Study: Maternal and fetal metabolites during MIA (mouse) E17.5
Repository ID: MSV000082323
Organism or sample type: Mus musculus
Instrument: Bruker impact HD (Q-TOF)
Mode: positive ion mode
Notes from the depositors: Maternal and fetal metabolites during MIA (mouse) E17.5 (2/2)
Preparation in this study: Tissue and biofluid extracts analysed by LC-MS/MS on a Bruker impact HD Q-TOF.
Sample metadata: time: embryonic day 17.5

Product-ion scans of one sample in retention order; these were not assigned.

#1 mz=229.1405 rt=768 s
(77.996, 109)
(119.974, 73)
(128.960, 91)
(163.962, 54)
(185.104, 76)
(186.987, 79)
(189.116, 63)
(190.103, 127)
(211.128, 48)
(229.139, 1000)

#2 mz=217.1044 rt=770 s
(87.048, 91)
(133.931, 91)
(135.090, 95)
(135.929, 91)
(151.940, 208)
(175.984, 51)
(192.970, 88)
(217.105, 1000)

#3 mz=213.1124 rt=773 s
(111.037, 153)
(129.042, 107)
(130.086, 893)
(133.976, 163)
(195.120, 122)
(196.110, 107)
(213.116, 1000)

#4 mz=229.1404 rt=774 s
(117.958, 92)
(119.976, 158)
(130.085, 99)
(142.995, 86)
(146.069, 53)
(151.117, 72)
(160.097, 95)
(161.009, 72)
(162.137, 43)
(163.097, 66)
(163.970, 207)
(186.980, 290)
(187.992, 118)
(200.972, 56)
(211.128, 174)
(229.141, 1000)

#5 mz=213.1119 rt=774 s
(130.085, 1000)
(131.093, 84)
(137.060, 71)
(140.068, 101)
(151.026, 134)
(154.109, 118)
(170.190, 403)
(172.082, 97)
(198.111, 139)
(213.111, 996)

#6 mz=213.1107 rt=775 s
(127.037, 68)
(130.061, 83)
(130.083, 801)
(154.066, 71)
(170.189, 59)
(195.130, 77)
(197.105, 68)
(213.111, 1000)

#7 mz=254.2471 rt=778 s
(80.947, 55)
(123.838, 64)
(152.148, 124)
(154.127, 73)
(171.109, 87)
(172.109, 92)
(175.096, 128)
(212.235, 73)
(229.172, 73)
(237.083, 138)
(247.968, 110)
(254.248, 1000)

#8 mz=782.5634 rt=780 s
(101.072, 38)
(120.966, 49)
(123.115, 36)
(124.073, 37)
(146.981, 200)
(184.073, 412)
(185.080, 92)
(219.217, 38)
(237.215, 37)
(282.275, 33)
(294.313, 28)
(385.272, 37)
(386.274, 30)
(387.277, 33)
(430.363, 26)
(509.664, 32)
(530.376, 36)
(559.522, 41)
(575.506, 81)
(576.497, 73)
(577.512, 78)
(597.483, 258)
(598.487, 33)
(637.538, 32)
(638.556, 31)
(639.567, 26)
(721.488, 209)
(722.477, 100)
(723.470, 33)
(756.013, 29)
(778.549, 83)
(779.521, 138)
(780.288, 26)
(780.411, 26)
(780.552, 1000)
(782.559, 431)

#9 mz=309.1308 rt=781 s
(80.027, 120)
(83.069, 102)
(97.103, 148)
(124.085, 153)
(130.063, 79)
(135.001, 111)
(138.905, 51)
(163.068, 83)
(168.034, 111)
(169.097, 97)
(184.206, 74)
(199.954, 130)
(224.084, 93)
(237.109, 60)
(251.126, 93)
(263.120, 125)
(268.308, 204)
(307.148, 65)
(309.133, 1000)

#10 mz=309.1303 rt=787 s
(82.947, 87)
(124.086, 173)
(158.964, 68)
(208.079, 81)
(213.079, 43)
(260.211, 38)
(268.302, 51)
(270.277, 171)
(307.148, 214)
(307.189, 108)
(309.130, 1000)

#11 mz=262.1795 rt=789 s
(81.072, 42)
(87.977, 49)
(115.965, 42)
(116.989, 49)
(140.969, 46)
(150.061, 63)
(150.996, 61)
(164.111, 42)
(203.103, 68)
(204.116, 97)
(220.842, 44)
(228.890, 51)
(230.893, 42)
(245.146, 53)
(262.178, 1000)

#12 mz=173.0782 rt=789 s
(90.054, 60)
(95.086, 67)
(173.080, 1000)

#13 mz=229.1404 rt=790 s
(90.977, 102)
(119.973, 95)
(120.978, 85)
(124.086, 74)
(134.979, 42)
(148.089, 67)
(149.067, 92)
(162.109, 70)
(162.999, 74)
(163.962, 166)
(186.984, 201)
(188.128, 134)
(188.978, 109)
(189.108, 63)
(211.112, 53)
(213.112, 92)
(229.140, 1000)

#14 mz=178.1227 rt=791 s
(101.094, 43)
(118.918, 30)
(119.047, 41)
(137.927, 49)
(139.084, 67)
(178.121, 1000)

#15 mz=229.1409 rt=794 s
(129.969, 41)
(130.088, 70)
(133.046, 47)
(135.114, 82)
(142.995, 64)
(145.958, 117)
(148.087, 99)
(149.055, 47)
(149.067, 56)
(158.958, 50)
(181.974, 58)
(186.970, 76)
(187.113, 53)
(189.120, 70)
(204.981, 73)
(211.127, 76)
(229.141, 1000)

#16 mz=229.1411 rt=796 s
(90.978, 50)
(129.975, 82)
(130.085, 32)
(162.003, 50)
(162.127, 73)
(163.964, 50)
(169.989, 45)
(181.975, 116)
(185.206, 34)
(186.982, 45)
(187.990, 43)
(189.117, 68)
(199.124, 73)
(206.001, 57)
(211.127, 55)
(213.111, 64)
(229.139, 1000)

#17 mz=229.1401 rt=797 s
(118.972, 69)
(145.949, 54)
(149.066, 72)
(150.957, 72)
(163.964, 162)
(167.063, 66)
(169.092, 72)
(207.005, 69)
(211.125, 45)
(229.140, 1000)

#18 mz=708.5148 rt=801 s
(101.075, 41)
(124.995, 46)
(184.073, 1000)
(185.073, 79)
(207.107, 48)
(252.048, 41)
(327.081, 122)
(358.977, 64)
(383.141, 404)
(384.140, 74)
(403.736, 36)
(431.457, 43)
(439.201, 536)
(440.198, 76)
(495.188, 41)
(495.265, 538)
(496.267, 165)
(551.327, 688)
(552.336, 159)
(553.323, 54)
(588.534, 190)
(589.539, 183)
(607.341, 60)
(607.389, 600)
(608.398, 216)
(639.483, 87)
(647.476, 64)
(663.454, 440)
(664.453, 333)
(665.454, 73)
(671.464, 49)
(705.003, 81)
(705.473, 49)
(706.461, 41)
(706.543, 382)
(708.509, 958)

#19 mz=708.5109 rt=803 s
(184.073, 1000)
(185.074, 97)
(199.042, 45)
(251.045, 59)
(307.108, 66)
(327.078, 294)
(328.081, 91)
(329.236, 41)
(383.139, 422)
(384.147, 49)
(439.201, 631)
(440.214, 142)
(441.216, 62)
(495.195, 42)
(495.263, 834)
(496.262, 200)
(497.497, 49)
(551.331, 467)
(552.326, 242)
(553.242, 39)
(588.532, 234)
(589.533, 155)
(590.519, 53)
(607.301, 41)
(607.391, 886)
(608.393, 330)
(638.720, 50)
(663.453, 702)
(664.453, 319)
(665.448, 60)
(705.437, 130)
(706.453, 38)
(706.482, 42)
(706.540, 355)
(706.707, 43)
(708.511, 994)

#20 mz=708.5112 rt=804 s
(154.022, 57)
(184.074, 899)
(185.079, 50)
(186.041, 44)
(251.044, 114)
(307.106, 96)
(327.083, 113)
(328.084, 64)
(383.146, 126)
(384.152, 102)
(439.200, 699)
(440.210, 194)
(440.395, 44)
(441.189, 48)
(441.218, 43)
(495.266, 801)
(496.274, 117)
(497.279, 85)
(551.330, 742)
(552.328, 273)
(588.539, 205)
(589.532, 215)
(590.558, 44)
(607.394, 562)
(608.395, 316)
(609.404, 113)
(663.454, 1000)
(664.456, 393)
(665.467, 76)
(691.618, 51)
(704.982, 49)
(705.452, 65)
(705.981, 70)
(706.461, 47)
(706.543, 329)
(708.513, 990)

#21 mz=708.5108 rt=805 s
(124.999, 56)
(184.073, 1000)
(185.079, 72)
(190.897, 37)
(259.047, 36)
(267.129, 41)
(327.079, 147)
(329.116, 51)
(363.171, 46)
(383.143, 156)
(406.748, 35)
(439.204, 448)
(440.219, 83)
(467.012, 34)
(495.263, 528)
(496.268, 131)
(508.441, 36)
(551.331, 407)
(552.326, 181)
(553.329, 37)
(588.525, 233)
(589.534, 156)
(590.542, 61)
(591.557, 43)
(607.391, 733)
(608.306, 51)
(608.393, 496)
(609.399, 34)
(610.399, 35)
(639.496, 74)
(663.452, 707)
(664.467, 267)
(665.464, 83)
(706.494, 46)
(706.545, 428)
(708.512, 635)

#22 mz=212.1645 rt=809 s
(119.999, 123)
(130.086, 806)
(151.093, 143)
(153.169, 87)
(170.191, 250)
(171.199, 135)
(171.945, 60)
(188.981, 83)
(195.124, 190)
(212.166, 1000)

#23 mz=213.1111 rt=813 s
(83.081, 75)
(111.121, 42)
(130.084, 670)
(131.089, 52)
(132.071, 46)
(170.078, 46)
(170.156, 54)
(172.094, 44)
(213.113, 1000)

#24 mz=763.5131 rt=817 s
(99.088, 27)
(101.070, 1000)
(103.069, 47)
(120.964, 38)
(124.997, 47)
(164.003, 25)
(167.979, 77)
(175.132, 29)
(176.993, 47)
(184.072, 855)
(185.077, 42)
(226.942, 29)
(241.196, 26)
(265.169, 28)
(301.206, 28)
(327.224, 47)
(341.312, 104)
(415.230, 29)
(441.226, 38)
(463.218, 24)
(480.247, 63)
(482.534, 28)
(550.720, 36)
(603.286, 25)
(603.527, 44)
(625.488, 33)
(627.533, 262)
(628.563, 35)
(675.618, 31)
(723.406, 29)
(724.512, 25)
(727.465, 30)
(759.561, 140)
(760.582, 212)
(761.592, 106)
(763.505, 335)

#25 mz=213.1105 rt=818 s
(83.088, 141)
(88.038, 82)
(100.078, 74)
(111.116, 66)
(127.033, 40)
(129.050, 56)
(130.060, 51)
(130.085, 1000)
(131.084, 144)
(153.004, 37)
(170.188, 223)
(172.977, 61)
(213.110, 684)

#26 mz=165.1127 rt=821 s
(83.061, 78)
(85.076, 90)
(96.922, 94)
(118.963, 86)
(124.087, 201)
(124.114, 82)
(148.087, 430)
(165.111, 1000)

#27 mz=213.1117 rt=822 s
(97.103, 108)
(98.980, 63)
(125.132, 59)
(130.087, 1000)
(146.087, 45)
(172.074, 84)
(174.100, 87)
(213.110, 584)

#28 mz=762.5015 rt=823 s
(101.071, 621)
(103.005, 18)
(124.934, 17)
(124.998, 93)
(164.008, 38)
(167.979, 59)
(176.987, 16)
(184.073, 1000)
(185.073, 144)
(186.079, 39)
(303.077, 14)
(341.302, 17)
(415.223, 42)
(416.122, 15)
(441.243, 30)
(463.180, 16)
(478.932, 19)
(480.241, 14)
(502.289, 17)
(507.272, 19)
(546.209, 20)
(603.536, 42)
(625.516, 16)
(627.533, 56)
(655.318, 19)
(658.753, 23)
(674.396, 20)
(705.820, 18)
(706.527, 15)
(719.241, 16)
(748.195, 17)
(758.572, 224)
(759.573, 332)
(760.042, 19)
(760.578, 190)
(762.506, 532)

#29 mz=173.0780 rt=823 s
(131.918, 61)
(149.945, 97)
(149.985, 55)
(173.081, 1000)

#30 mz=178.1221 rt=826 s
(104.984, 97)
(119.048, 60)
(138.094, 51)
(153.933, 48)
(173.942, 73)
(178.125, 1000)
